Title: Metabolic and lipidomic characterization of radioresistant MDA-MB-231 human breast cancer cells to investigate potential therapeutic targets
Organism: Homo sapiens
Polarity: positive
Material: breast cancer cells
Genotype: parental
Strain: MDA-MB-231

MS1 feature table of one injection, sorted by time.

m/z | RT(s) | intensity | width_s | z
774.6 | 63 | 2.5e4 | 6 | -
704.5 | 63 | 2.3e4 | 9 | -
532.1 | 63 | 2.2e4 | 7 | -
834.9 | 63 | 2.1e4 | 10 | -
896.6 | 63 | 2.0e4 | 6 | -
896.5 | 63 | 1.9e4 | 9 | -
625.5 | 63 | 1.7e4 | 1 | -
1055.8 | 63 | 1.6e4 | 7 | -
840.7 | 63 | 1.5e4 | 2 | -
797.4 | 63 | 2.3e4 | 1 | -
1168.4 | 63 | 1.9e4 | 9 | 1
778.0 | 63 | 1.6e4 | 3 | -
783.2 | 63 | 1.6e4 | 1 | -
827.1 | 63 | 1.6e4 | 2 | -
811.0 | 63 | 1.6e4 | 3 | -
563.1 | 63 | 2.6e4 | 7 | -
748.4 | 63 | 1.9e4 | 6 | -
773.3 | 63 | 1.8e4 | 6 | -
562.8 | 63 | 1.6e4 | 3 | -
508.6 | 63 | 2.5e4 | 2 | -
768.5 | 63 | 2.2e4 | 5 | 1
824.2 | 63 | 2.2e4 | 15 | -
748.5 | 63 | 2.1e4 | 11 | 1
815.7 | 63 | 2.1e4 | 2 | -
1032.4 | 63 | 1.7e4 | 4 | 1
775.3 | 63 | 1.7e4 | 3 | -
579.0 | 63 | 2.5e4 | 1 | -
808.6 | 63 | 2.3e4 | 12 | -
825.1 | 63 | 1.9e4 | 4 | -
776.7 | 63 | 1.8e4 | 14 | -
630.8 | 63 | 1.7e4 | 5 | -
1015.1 | 63 | 1.6e4 | 1 | -
597.2 | 63 | 1.5e4 | 2 | -
839.0 | 63 | 1.5e4 | 1 | -
835.1 | 63 | 2.7e4 | 1 | -
608.2 | 63 | 2.6e4 | 6 | -
817.5 | 63 | 2.4e4 | 3 | -
773.0 | 63 | 2.2e4 | 4 | -
1035.5 | 63 | 1.9e4 | 3 | -
835.5 | 63 | 1.7e4 | 6 | -
586.2 | 63 | 1.6e4 | 11 | -
1036.0 | 63 | 2.2e4 | 4 | -
986.1 | 63 | 1.9e4 | 6 | -
821.3 | 63 | 1.8e4 | 2 | -
805.6 | 63 | 1.7e4 | 5 | -
509.7 | 63 | 1.5e4 | 1 | -
706.6 | 64 | 2.5e4 | 2 | 1
721.3 | 64 | 2.5e4 | 7 | -
615.1 | 64 | 2.0e4 | 5 | -
625.8 | 64 | 2.0e4 | 4 | -
607.2 | 64 | 2.0e4 | 6 | -
735.4 | 64 | 1.8e4 | 4 | -
906.2 | 64 | 1.6e4 | 3 | -
504.6 | 64 | 1.6e4 | 3 | -
770.5 | 64 | 1.6e4 | 7 | -
730.4 | 64 | 1.5e4 | 0 | -
817.0 | 64 | 2.8e4 | 13 | -
896.1 | 64 | 1.9e4 | 6 | -
1019.5 | 64 | 1.7e4 | 1 | -
625.0 | 64 | 2.4e4 | 16 | -
820.4 | 64 | 2.2e4 | 2 | -
796.4 | 64 | 2.0e4 | 8 | -
692.4 | 64 | 1.5e4 | 2 | -
595.1 | 64 | 2.7e4 | 1 | 1
639.8 | 64 | 1.7e4 | 3 | -
591.1 | 64 | 1.6e4 | 5 | -
720.6 | 64 | 2.8e4 | 2 | -
832.0 | 64 | 2.4e4 | 3 | -
641.0 | 64 | 2.0e4 | 17 | -
833.6 | 64 | 1.8e4 | 3 | -
579.7 | 64 | 1.8e4 | 3 | -
813.4 | 64 | 1.7e4 | 6 | -
806.4 | 64 | 1.7e4 | 4 | -
613.5 | 64 | 1.7e4 | 3 | -
1027.0 | 64 | 1.6e4 | 4 | -
685.2 | 64 | 1.5e4 | 6 | -
601.2 | 64 | 1.4e4 | 1 | -
784.5 | 64 | 2.6e4 | 5 | -
625.2 | 64 | 2.2e4 | 14 | -
833.3 | 64 | 2.1e4 | 11 | -
832.3 | 64 | 1.7e4 | 4 | -
641.7 | 64 | 1.6e4 | 10 | -
759.6 | 64 | 2.5e4 | 7 | -
624.2 | 64 | 1.8e4 | 8 | -
811.4 | 64 | 1.8e4 | 8 | -
796.5 | 64 | 1.7e4 | 6 | -
783.4 | 64 | 1.5e4 | 5 | -
703.8 | 64 | 1.5e4 | 2 | -
593.2 | 64 | 2.5e4 | 7 | -
613.0 | 64 | 2.1e4 | 4 | -
799.3 | 64 | 2.0e4 | 3 | -
815.8 | 64 | 1.9e4 | 4 | -
772.4 | 64 | 1.6e4 | 1 | -
724.4 | 64 | 1.6e4 | 3 | -
762.5 | 65 | 2.7e4 | 8 | -
626.8 | 65 | 2.4e4 | 6 | -
747.6 | 65 | 2.0e4 | 4 | -
632.9 | 65 | 1.6e4 | 13 | -
943.8 | 65 | 1.5e4 | 4 | -
833.5 | 65 | 2.2e4 | 3 | -
585.1 | 65 | 2.2e4 | 11 | -
834.1 | 65 | 2.0e4 | 10 | -
1169.5 | 65 | 1.7e4 | 6 | -
622.5 | 65 | 1.5e4 | 3 | -
1039.9 | 65 | 1.5e4 | 2 | -
592.8 | 65 | 2.9e4 | 5 | -
606.9 | 65 | 1.8e4 | 4 | -
565.1 | 65 | 1.7e4 | 2 | -
811.7 | 65 | 1.7e4 | 4 | 1
684.5 | 65 | 1.6e4 | 1 | -
826.3 | 65 | 1.5e4 | 4 | -
1039.1 | 65 | 1.4e4 | 12 | 1
775.4 | 65 | 2.3e4 | 3 | -
703.4 | 65 | 1.7e4 | 9 | -
622.9 | 65 | 1.6e4 | 6 | -
1130.4 | 65 | 1.4e4 | 1 | -
594.4 | 65 | 3.1e4 | 9 | -
684.0 | 65 | 2.3e4 | 3 | -
611.6 | 65 | 2.1e4 | 6 | -
839.9 | 65 | 2.0e4 | 1 | -
794.6 | 65 | 2.0e4 | 8 | -
562.7 | 65 | 1.8e4 | 3 | -
842.4 | 65 | 2.0e4 | 2 | -
831.7 | 65 | 1.9e4 | 9 | -
734.1 | 65 | 1.6e4 | 2 | -
1014.8 | 65 | 1.6e4 | 3 | -
610.0 | 65 | 2.9e4 | 13 | -
735.5 | 65 | 2.1e4 | 2 | -
821.2 | 65 | 1.9e4 | 2 | -
597.1 | 65 | 1.9e4 | 3 | -
577.8 | 65 | 1.9e4 | 3 | -
825.2 | 65 | 1.8e4 | 9 | -
782.3 | 65 | 1.5e4 | 2 | -
778.1 | 65 | 1.8e4 | 3 | -
616.9 | 65 | 1.6e4 | 10 | 1
850.5 | 65 | 1.5e4 | 2 | -
720.0 | 66 | 2.2e4 | 2 | -
799.6 | 66 | 2.0e4 | 9 | -
706.4 | 66 | 1.9e4 | 7 | -
579.8 | 66 | 1.9e4 | 3 | -
596.9 | 66 | 1.8e4 | 1 | -
522.8 | 66 | 1.6e4 | 12 | -
680.0 | 66 | 1.6e4 | 4 | -
537.2 | 66 | 1.5e4 | 12 | -
595.7 | 66 | 2.4e4 | 8 | 1
1036.6 | 66 | 2.4e4 | 1 | -
985.3 | 66 | 1.9e4 | 13 | -
796.9 | 66 | 1.8e4 | 6 | -
563.1 | 66 | 2.7e4 | 6 | -
815.3 | 66 | 2.1e4 | 6 | -
1039.4 | 66 | 1.8e4 | 5 | -
1073.1 | 66 | 1.7e4 | 3 | -
783.1 | 66 | 1.6e4 | 1 | -
730.6 | 66 | 1.5e4 | 5 | -
656.9 | 66 | 1.5e4 | 2 | -
614.1 | 66 | 1.5e4 | 5 | -
824.6 | 66 | 2.5e4 | 2 | -
814.7 | 66 | 2.3e4 | 6 | -
985.6 | 66 | 2.3e4 | 3 | -
790.6 | 66 | 1.9e4 | 3 | -
823.5 | 66 | 1.9e4 | 17 | -
576.2 | 66 | 1.8e4 | 11 | -
1021.3 | 66 | 1.6e4 | 1 | -
831.1 | 66 | 1.6e4 | 10 | -
759.2 | 66 | 1.6e4 | 1 | -
895.4 | 66 | 1.5e4 | 1 | -
829.3 | 66 | 1.4e4 | 1 | -
1035.1 | 66 | 2.5e4 | 5 | -
718.7 | 66 | 2.0e4 | 1 | -
777.0 | 66 | 1.8e4 | 7 | -
642.8 | 66 | 1.6e4 | 9 | -
684.3 | 66 | 1.5e4 | 1 | -
625.6 | 66 | 1.5e4 | 6 | -
591.5 | 66 | 1.5e4 | 4 | -
576.7 | 66 | 2.5e4 | 12 | -
703.5 | 66 | 2.4e4 | 6 | -
721.4 | 66 | 2.3e4 | 6 | 1
789.7 | 66 | 2.3e4 | 3 | -
832.8 | 66 | 2.2e4 | 16 | 1
1042.4 | 66 | 2.0e4 | 7 | -
769.4 | 66 | 1.6e4 | 3 | -
794.5 | 66 | 1.5e4 | 5 | -
532.2 | 66 | 2.7e4 | 6 | -
775.8 | 66 | 1.8e4 | 7 | -
811.1 | 66 | 1.8e4 | 4 | 1
809.1 | 66 | 1.7e4 | 3 | 1
1037.4 | 66 | 1.5e4 | 5 | -
746.3 | 67 | 2.1e4 | 1 | -
805.8 | 67 | 1.8e4 | 3 | -
703.9 | 67 | 1.5e4 | 2 | -
742.4 | 67 | 1.4e4 | 8 | -
895.7 | 67 | 2.3e4 | 6 | -
832.0 | 67 | 2.3e4 | 9 | -
1041.6 | 67 | 2.0e4 | 4 | -
822.1 | 67 | 1.6e4 | 4 | -
522.7 | 67 | 1.6e4 | 2 | -
797.4 | 67 | 1.5e4 | 2 | -
810.6 | 67 | 2.5e4 | 12 | 1
817.5 | 67 | 2.1e4 | 2 | -
684.0 | 67 | 2.0e4 | 3 | -
783.8 | 67 | 1.7e4 | 12 | -
806.5 | 67 | 1.7e4 | 13 | -
1067.4 | 67 | 1.6e4 | 2 | -
1129.0 | 67 | 1.5e4 | 5 | -
718.5 | 67 | 2.5e4 | 4 | -
792.3 | 67 | 2.1e4 | 6 | -
579.2 | 67 | 2.1e4 | 2 | -
480.6 | 67 | 1.6e4 | 3 | -
582.8 | 67 | 1.5e4 | 2 | -
624.6 | 67 | 2.1e4 | 10 | -
615.4 | 67 | 2.0e4 | 2 | -
1054.2 | 67 | 1.6e4 | 2 | -
785.0 | 67 | 2.8e4 | 5 | -
735.6 | 67 | 2.0e4 | 4 | -
485.0 | 67 | 1.5e4 | 4 | -
720.6 | 67 | 3.1e4 | 3 | -
746.6 | 67 | 3.0e4 | 3 | -
774.6 | 67 | 2.2e4 | 1 | -
504.5 | 67 | 2.0e4 | 3 | -
1035.1 | 67 | 1.8e4 | 4 | -
733.9 | 67 | 1.7e4 | 2 | -
533.2 | 67 | 1.6e4 | 5 | -
762.5 | 67 | 2.8e4 | 7 | -
808.5 | 67 | 2.5e4 | 8 | -
532.5 | 67 | 2.3e4 | 2 | -
591.1 | 67 | 2.2e4 | 1 | -
822.5 | 67 | 2.0e4 | 13 | -
834.4 | 67 | 1.9e4 | 3 | -
776.0 | 67 | 1.8e4 | 5 | -
835.2 | 67 | 1.7e4 | 3 | -
687.5 | 67 | 1.7e4 | 4 | -
780.5 | 67 | 1.5e4 | 3 | 1
1010.1 | 68 | 2.6e4 | 5 | -
563.1 | 68 | 2.2e4 | 5 | -
1041.2 | 68 | 2.2e4 | 3 | -
796.3 | 68 | 2.0e4 | 7 | -
828.4 | 68 | 1.7e4 | 4 | -
613.2 | 68 | 1.7e4 | 2 | -
596.2 | 68 | 1.6e4 | 3 | -
639.3 | 68 | 1.4e4 | 3 | -
810.5 | 68 | 2.2e4 | 8 | -
775.4 | 68 | 1.8e4 | 12 | -
627.5 | 68 | 1.8e4 | 11 | -
590.6 | 68 | 1.6e4 | 2 | -
685.3 | 68 | 1.6e4 | 2 | -
1070.8 | 68 | 1.5e4 | 2 | -
1031.6 | 68 | 1.5e4 | 3 | -
718.4 | 68 | 2.6e4 | 3 | -
508.8 | 68 | 2.4e4 | 3 | -
834.7 | 68 | 1.7e4 | 7 | -
521.6 | 68 | 1.6e4 | 1 | -
1055.7 | 68 | 1.6e4 | 2 | -
945.1 | 68 | 1.5e4 | 7 | -
1039.5 | 68 | 1.5e4 | 8 | 1
784.6 | 68 | 3.0e4 | 7 | -
832.3 | 68 | 2.2e4 | 4 | -
1169.4 | 68 | 1.7e4 | 3 | -
564.3 | 68 | 1.6e4 | 12 | -
808.8 | 68 | 1.5e4 | 1 | -
1009.3 | 68 | 3.0e4 | 4 | -
822.7 | 68 | 2.1e4 | 5 | 1
797.6 | 68 | 1.7e4 | 5 | -
614.7 | 68 | 1.7e4 | 6 | -
986.4 | 68 | 2.3e4 | 7 | 1
776.3 | 68 | 1.8e4 | 7 | -
835.2 | 68 | 1.7e4 | 2 | -
583.1 | 68 | 1.5e4 | 2 | -
631.4 | 68 | 1.5e4 | 2 | -
610.2 | 68 | 2.8e4 | 3 | -
823.3 | 68 | 2.5e4 | 5 | 1
630.8 | 68 | 1.9e4 | 4 | -
704.3 | 68 | 1.6e4 | 5 | -
918.3 | 68 | 1.5e4 | 2 | -
639.4 | 68 | 1.5e4 | 3 | -
768.5 | 68 | 3.0e4 | 7 | -
718.5 | 68 | 2.4e4 | 2 | -
627.0 | 68 | 2.4e4 | 7 | 1
719.4 | 68 | 2.2e4 | 2 | -
1035.4 | 68 | 2.1e4 | 10 | -
985.6 | 68 | 1.9e4 | 4 | -
794.5 | 68 | 1.8e4 | 4 | -
766.5 | 68 | 1.5e4 | 5 | -
763.0 | 68 | 1.9e4 | 5 | -
1033.7 | 68 | 1.7e4 | 8 | 1
791.1 | 68 | 1.7e4 | 11 | -
677.1 | 68 | 1.5e4 | 1 | -
1008.6 | 69 | 2.3e4 | 2 | -
774.2 | 69 | 2.1e4 | 6 | -
841.4 | 69 | 1.6e4 | 2 | -
746.4 | 69 | 2.9e4 | 2 | -
609.6 | 69 | 2.5e4 | 3 | -
768.5 | 69 | 2.3e4 | 5 | -
623.0 | 69 | 2.1e4 | 12 | -
1036.4 | 69 | 1.9e4 | 22 | -
582.7 | 69 | 1.5e4 | 1 | -
614.5 | 69 | 1.5e4 | 2 | -
607.0 | 69 | 1.8e4 | 2 | -
718.8 | 69 | 1.8e4 | 1 | -
960.1 | 69 | 1.6e4 | 4 | -
575.8 | 69 | 1.5e4 | 3 | -
780.5 | 69 | 1.5e4 | 4 | -
733.5 | 69 | 2.8e4 | 5 | -
596.0 | 69 | 1.9e4 | 8 | -
522.8 | 69 | 1.8e4 | 8 | -
797.2 | 69 | 1.8e4 | 1 | -
611.8 | 69 | 1.7e4 | 1 | -
822.8 | 69 | 2.3e4 | 11 | -
774.8 | 69 | 2.1e4 | 16 | -
825.7 | 69 | 1.8e4 | 5 | -
564.2 | 69 | 1.8e4 | 8 | -
591.8 | 69 | 1.7e4 | 7 | -
1008.2 | 69 | 1.6e4 | 1 | -
824.7 | 69 | 1.5e4 | 6 | -
684.6 | 69 | 1.5e4 | 2 | -
1040.1 | 69 | 1.4e4 | 1 | 1
592.8 | 69 | 2.8e4 | 6 | -
615.0 | 69 | 2.5e4 | 10 | 1
1036.7 | 69 | 2.4e4 | 2 | -
806.3 | 69 | 2.1e4 | 14 | -
748.6 | 69 | 2.0e4 | 4 | -
763.3 | 69 | 1.9e4 | 1 | -
1033.8 | 69 | 1.5e4 | 12 | -
480.6 | 69 | 1.8e4 | 3 | -
777.3 | 69 | 1.7e4 | 12 | -
1016.2 | 69 | 1.5e4 | 1 | -
623.8 | 69 | 1.5e4 | 4 | -
600.9 | 69 | 1.5e4 | 7 | -
687.3 | 69 | 1.4e4 | 3 | -
746.3 | 69 | 3.0e4 | 2 | -
817.8 | 69 | 2.1e4 | 1 | -
641.1 | 69 | 2.1e4 | 8 | -
772.6 | 69 | 1.9e4 | 4 | -
756.6 | 69 | 1.7e4 | 5 | -
810.1 | 69 | 1.6e4 | 2 | -
686.0 | 69 | 1.5e4 | 1 | -
785.4 | 70 | 2.6e4 | 13 | -
791.2 | 70 | 1.7e4 | 10 | -
910.3 | 70 | 1.6e4 | 1 | -
616.8 | 70 | 1.5e4 | 6 | -
617.2 | 70 | 1.5e4 | 3 | -
623.4 | 70 | 2.2e4 | 2 | -
704.6 | 70 | 2.0e4 | 7 | -
1169.6 | 70 | 1.9e4 | 3 | -
616.3 | 70 | 1.7e4 | 5 | -
622.8 | 70 | 1.7e4 | 1 | -
707.6 | 70 | 1.7e4 | 10 | -
744.5 | 70 | 1.6e4 | 4 | -
782.6 | 70 | 2.7e4 | 9 | -
592.4 | 70 | 2.2e4 | 2 | -
744.4 | 70 | 1.9e4 | 5 | -
684.1 | 70 | 1.9e4 | 3 | -
959.6 | 70 | 1.8e4 | 1 | -
1034.5 | 70 | 1.6e4 | 10 | -
813.6 | 70 | 1.5e4 | 4 | -
608.1 | 70 | 2.3e4 | 4 | -
895.4 | 70 | 2.3e4 | 12 | -
615.2 | 70 | 1.7e4 | 2 | -
580.3 | 70 | 1.6e4 | 5 | 1
1068.1 | 70 | 1.6e4 | 1 | -
565.3 | 70 | 1.6e4 | 2 | -
576.3 | 70 | 1.5e4 | 2 | -
808.6 | 70 | 2.7e4 | 8 | -
590.6 | 70 | 1.9e4 | 2 | -
1030.7 | 70 | 1.9e4 | 1 | -
834.9 | 70 | 1.8e4 | 1 | -
677.3 | 70 | 1.8e4 | 1 | -
1168.3 | 70 | 1.7e4 | 8 | -
836.5 | 70 | 1.7e4 | 9 | -
721.6 | 70 | 1.6e4 | 2 | -
780.4 | 70 | 1.5e4 | 3 | -
585.2 | 70 | 2.8e4 | 11 | -
508.7 | 70 | 2.5e4 | 2 | -
565.1 | 70 | 1.5e4 | 5 | -
532.1 | 70 | 2.4e4 | 4 | -
613.2 | 70 | 2.1e4 | 9 | -
596.6 | 70 | 1.5e4 | 2 | -
706.5 | 70 | 2.4e4 | 8 | -
632.9 | 70 | 1.9e4 | 10 | -
1055.7 | 70 | 1.6e4 | 3 | -
805.8 | 70 | 1.6e4 | 2 | -
750.4 | 70 | 1.4e4 | 6 | -
578.9 | 71 | 2.9e4 | 8 | -
817.2 | 71 | 2.4e4 | 1 | -
792.4 | 71 | 1.8e4 | 10 | -
1024.6 | 71 | 1.6e4 | 2 | -
754.6 | 71 | 1.5e4 | 1 | -
576.6 | 71 | 2.2e4 | 12 | -
721.4 | 71 | 2.1e4 | 3 | -
833.0 | 71 | 2.1e4 | 8 | -
1015.2 | 71 | 1.7e4 | 2 | 1
1026.1 | 71 | 1.7e4 | 1 | 1
671.8 | 71 | 1.6e4 | 1 | -
769.5 | 71 | 1.5e4 | 7 | -
730.5 | 71 | 1.5e4 | 1 | -
617.0 | 71 | 1.4e4 | 5 | -
746.6 | 71 | 3.0e4 | 7 | -
748.7 | 71 | 2.8e4 | 2 | -
720.8 | 71 | 2.7e4 | 2 | -
821.0 | 71 | 2.2e4 | 9 | -
1035.3 | 71 | 2.1e4 | 10 | -
